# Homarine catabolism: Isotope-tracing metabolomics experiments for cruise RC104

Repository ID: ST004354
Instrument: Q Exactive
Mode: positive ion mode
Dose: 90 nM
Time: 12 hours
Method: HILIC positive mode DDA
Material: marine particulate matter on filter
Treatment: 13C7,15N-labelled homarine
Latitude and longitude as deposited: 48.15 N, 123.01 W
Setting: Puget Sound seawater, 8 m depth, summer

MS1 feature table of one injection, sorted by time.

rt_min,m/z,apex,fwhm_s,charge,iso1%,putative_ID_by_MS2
14.64,82.0143,1.4e5,6,-,-,
14.64,134.0270,7.3e4,16,-,-,
14.64,494.8683,6.7e4,33,-,-,
14.64,368.9049,4.9e4,20,-,-,
14.66,244.0235,2.3e6,32,1,4,
14.66,221.0075,5.4e5,32,1,4,
14.66,111.0394,1.2e5,37,-,-,
14.66,204.0004,5.9e4,33,-,-,
14.66,262.0340,5.9e4,29,1,23,
14.68,144.9820,1.1e5,451,-,-,
14.71,245.0242,2.4e5,32,-,-,
14.73,94.5471,1.4e5,431,-,-,
14.80,114.5585,1.2e5,182,-,-,
14.84,95.0495,5.4e4,8,-,-,
14.93,194.0845,4.7e4,606,-,-,C7H16NO3S+
14.96,215.0807,5.6e4,8,-,-,
15.01,384.9339,5.0e4,49,-,-,
15.01,284.0033,4.9e4,80,-,-,
15.05,95.0495,5.0e4,13,-,-,
15.15,224.9789,7.8e4,48,1,13,
15.15,348.9669,5.3e4,52,1,32,
15.15,95.0495,5.1e4,10,-,-,
15.29,166.0460,7.2e5,143,-,-,
15.41,95.0495,5.4e4,16,-,-,
15.79,165.0639,5.1e4,84,-,-,
15.84,95.0495,5.6e4,16,-,-,
15.98,95.0495,6.9e4,16,-,-,
16.31,102.0222,4.6e4,127,-,-,
16.34,95.0495,6.3e4,7,-,-,
16.50,95.0495,5.7e4,11,-,-,
16.62,95.0495,5.6e4,6,-,-,
16.72,133.0971,5.9e4,26,-,-,C5H13N2O2+
16.84,95.0495,7.1e4,11,1,11,
16.96,95.0495,6.7e4,10,-,-,
17.00,165.0638,5.4e4,112,-,-,
17.05,166.0460,6.5e5,13,-,-,
17.10,95.0495,6.9e4,6,-,-,
17.27,95.0495,6.6e4,10,-,-,
17.31,166.0460,6.5e5,79,-,-,
17.34,95.0495,7.4e4,11,-,-,
17.60,318.1117,7.8e4,561,1,15,
17.72,95.0495,9.5e4,17,-,-,
17.86,95.0495,9.0e4,9,-,-,
18.53,95.0495,8.4e4,39,-,-,
18.74,95.0495,8.9e4,18,-,-,
18.98,95.0495,8.6e4,8,-,-,
19.12,95.0495,9.0e4,9,-,-,
19.34,95.0495,1.1e5,16,-,-,
19.36,166.0460,6.7e5,135,-,-,
19.51,95.0495,1.0e5,7,-,-,
19.53,175.1188,2.4e5,40,1,8,Arginine; C6H14N4O2 [M+H]+
19.62,165.0639,4.7e4,86,-,-,
19.67,195.9742,5.6e4,294,-,-,
19.69,237.9871,7.0e4,517,-,-,
19.79,95.0495,1.2e5,8,-,-,
19.83,82.5376,9.2e4,117,-,-,
19.83,84.0118,5.6e4,327,-,-,
19.88,182.0321,9.6e4,6,-,-,
19.98,95.0495,1.1e5,16,-,-,
20.22,95.0495,1.2e5,18,-,-,
20.71,165.0638,4.7e4,16,-,-,
20.95,95.0495,1.4e5,51,-,-,
21.49,95.0496,1.4e5,20,-,-,
21.59,391.2839,1.3e5,6,1,28,
21.59,436.3419,5.3e4,10,-,-,
21.71,391.2837,1.2e5,6,-,-,
21.73,95.0495,1.5e5,10,-,-,
21.95,165.0639,5.1e4,31,-,-,
22.04,82.5376,1.0e5,132,-,-,
22.06,119.0397,4.9e4,48,-,-,
22.14,149.0232,1.3e5,306,-,-,
22.21,339.2638,6.6e4,475,1,25,
22.25,195.9742,5.6e4,203,-,-,
22.28,391.2837,1.7e5,9,1,26,
22.30,119.0397,5.1e4,21,-,-,
22.80,165.0638,4.6e4,7,-,-,
22.90,119.0397,7.0e4,26,-,-,
22.96,198.0090,4.7e4,61,-,-,
22.99,391.2837,2.0e5,6,1,22,
22.99,143.0395,1.7e5,255,-,-,
22.99,114.5585,7.3e4,102,-,-,
23.05,95.0495,2.9e5,48,-,-,
23.05,165.0638,4.8e4,15,-,-,
23.08,119.0397,7.3e4,10,-,-,
23.08,171.9592,5.7e4,123,-,-,
23.10,165.0700,3.5e5,198,1,16,
23.10,180.0443,3.4e5,575,-,-,
23.13,241.0186,5.2e4,498,-,-,
23.15,231.9827,1.2e5,515,-,-,
23.17,95.0495,3.1e5,6,-,-,
23.17,182.0314,1.9e5,71,-,-,
23.17,102.0341,1.6e5,180,-,-,
23.17,314.9974,7.3e4,94,-,-,
23.17,143.0107,5.8e4,563,-,-,
23.17,199.0058,5.8e4,542,-,-,
23.20,139.0177,2.5e6,570,1,5,
23.20,155.9817,3.3e5,100,1,14,
23.20,239.0211,1.3e5,496,-,-,
23.20,240.9979,5.9e4,96,-,-,
23.22,197.0083,3.8e5,540,-,-,
23.22,183.0283,2.0e5,536,1,15,
23.22,269.0102,9.5e4,134,-,-,
23.22,314.0003,5.7e4,232,-,-,
23.22,201.0388,5.1e4,96,-,-,
23.24,141.0507,3.4e6,560,1,13,
23.24,124.0412,1.5e6,563,1,1,
23.24,166.0460,1.1e6,205,1,5,
23.24,181.0307,7.3e5,536,-,-,
23.24,95.0442,2.1e5,173,-,-,
23.24,284.9877,5.5e4,94,-,-,
23.24,240.0218,5.0e4,362,-,-,
23.27,123.0404,1.2e7,564,1,4,
23.27,225.0204,1.6e5,152,-,-,
23.27,119.0397,7.8e4,11,-,-,
23.27,328.9774,5.3e4,93,-,-,
23.29,312.9999,2.5e5,460,-,-,
23.31,182.0235,2.0e5,568,-,-,
23.31,199.0413,1.7e5,94,-,-,
23.31,124.0376,8.5e4,105,-,-,
23.31,140.0042,6.6e4,75,-,-,
23.34,200.0420,5.0e4,88,-,-,
23.36,143.0483,5.1e5,549,-,-,
23.36,167.0468,1.3e5,114,-,-,
23.41,184.0566,5.5e4,97,-,-,
23.51,143.0300,1.8e5,82,-,-,
23.51,140.9970,1.1e5,87,1,14,
23.60,90.5263,6.3e4,40,-,-,
23.62,95.0495,6.1e5,27,-,-,
23.62,118.0351,3.5e5,34,-,-,
23.62,157.9793,5.3e4,81,-,-,
23.62,130.9328,5.0e4,80,-,-,
23.62,99.0407,4.8e4,71,-,-,
23.65,125.0196,6.2e4,83,-,-,
23.67,128.9535,6.7e4,6,-,-,
23.74,142.0540,1.4e5,347,-,-,
23.76,157.0283,1.3e5,177,-,-,
23.83,259.1472,5.1e5,158,-,-,
23.83,158.0148,1.8e5,73,-,-,
23.83,182.0773,1.6e5,110,-,-,
23.83,101.9845,4.7e4,99,-,-,
23.83,156.9826,4.6e4,32,-,-,
23.85,102.0342,1.9e5,54,-,-,
23.85,132.9658,7.8e4,60,-,-,
23.85,151.0351,5.0e4,95,1,14,
23.87,160.0123,4.8e4,71,-,-,
23.87,159.0076,4.6e4,79,-,-,
23.90,119.0397,8.7e4,56,-,-,
23.90,173.9923,7.9e4,78,-,-,
23.90,260.1505,6.3e4,103,-,-,
23.90,73.5323,4.7e4,55,-,-,
23.92,116.0021,3.1e5,88,-,-,
23.92,91.5428,6.3e4,39,-,-,
23.94,97.9917,1.9e6,565,-,-,
23.94,176.0253,4.7e4,60,-,-,
24.01,88.0762,1.4e5,546,-,-,
24.01,120.0326,6.9e4,69,-,-,
24.01,83.0379,5.2e4,16,-,-,
24.04,100.0247,1.9e6,75,1,13,
24.04,118.0351,4.4e5,40,-,-,
24.04,120.0237,6.4e4,89,-,-,
24.04,216.0961,6.1e4,40,-,-,
24.06,82.0143,6.9e5,96,1,13,
24.06,154.9477,4.8e4,24,-,-,
24.11,120.9724,3.9e5,7,-,-,
24.11,195.9742,7.0e4,44,1,12,
24.15,159.0614,6.7e4,62,-,-,
24.15,119.0358,5.7e4,68,-,-,
24.18,95.0495,9.5e5,33,-,-,
24.18,99.5315,9.4e4,54,-,-,
24.18,244.9343,9.0e4,24,-,-,
24.18,350.8983,5.8e4,24,-,-,
24.18,219.9891,5.1e4,22,-,-,
24.20,220.9193,7.1e4,28,-,-,
24.27,98.9907,6.6e4,21,-,-,
24.28,122.0064,1.7e6,29,1,12,
24.28,85.0765,7.0e5,26,1,4,
24.28,96.9577,3.7e5,28,-,-,
24.28,140.0817,6.9e4,39,-,-,
24.31,95.0495,1.0e6,7,-,-,
24.31,140.9713,6.8e4,26,-,-,
24.31,80.9803,6.3e4,29,-,-,
24.31,260.9118,5.6e4,30,-,-,
24.31,288.9240,4.7e4,22,-,-,
24.33,137.9837,3.9e5,32,-,-,
24.35,124.0039,2.2e5,31,-,-,
24.35,163.0327,1.9e5,31,1,16,
24.35,140.0167,1.2e5,25,-,-,
24.35,180.9395,6.4e4,36,-,-,
24.37,165.0120,1.0e5,28,-,-,
24.37,391.2837,7.8e4,7,-,-,
24.39,136.9496,2.7e5,35,-,-,
24.41,203.9554,2.1e5,34,-,-,
24.41,284.9266,1.0e5,31,-,-,
24.42,74.0606,9.3e5,5,-,-,
24.44,187.9779,1.1e5,29,-,-,
24.47,95.0495,1.1e6,13,-,-,
24.47,61.0408,2.1e5,6,-,-,
24.49,62.9824,1.3e7,12,-,-,
24.49,163.9779,7.6e4,19,-,-,
24.49,128.9693,5.2e4,6,-,-,
